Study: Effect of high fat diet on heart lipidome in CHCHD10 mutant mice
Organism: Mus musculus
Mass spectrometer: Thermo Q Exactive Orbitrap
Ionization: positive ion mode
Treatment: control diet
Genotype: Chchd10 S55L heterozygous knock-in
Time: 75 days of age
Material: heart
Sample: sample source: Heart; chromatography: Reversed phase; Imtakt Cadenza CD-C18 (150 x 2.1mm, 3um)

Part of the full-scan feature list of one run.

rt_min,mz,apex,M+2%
16.25,791.5397,1.1e6,-
16.25,747.5118,4.4e5,-
16.25,815.5371,4.4e5,-
16.25,820.5229,4.2e5,-
16.25,736.4866,3.4e5,-
16.27,531.4077,1.8e6,-
16.27,810.4775,9.6e5,-
16.27,816.4881,4.7e5,-
16.27,786.5318,3.4e5,-
16.29,792.5894,5.7e6,9
16.29,481.4721,3.4e5,-
16.31,728.5181,5.0e6,17
16.31,744.4941,1.1e6,-
16.31,816.5479,3.8e5,-
16.31,668.5469,3.6e5,-
16.33,726.0582,8.2e5,-
16.33,787.5261,6.5e5,-
16.33,786.5955,5.4e5,-
16.33,862.6216,5.2e5,-
16.33,768.5486,4.3e5,-
16.33,392.2870,3.4e5,-
16.33,818.5647,3.4e5,-
16.35,522.5973,1.8e6,-
16.35,743.5311,1.2e6,-
16.35,810.5305,5.4e5,-
16.35,723.0474,3.9e5,-
16.36,685.5638,5.2e5,-
16.38,704.4947,1.2e6,-
16.38,804.5891,1.1e6,-
16.38,812.5408,9.4e5,-
16.38,885.6139,9.0e5,-
16.38,753.5257,5.7e5,-
16.40,797.5878,1.8e6,-
16.40,704.0677,4.4e5,-
16.40,276.9330,3.3e5,-
16.42,794.5668,4.3e6,-
16.42,874.4945,3.0e6,-
16.44,703.4917,2.4e6,-
16.44,862.5563,2.0e6,-
16.44,703.6746,1.4e6,-
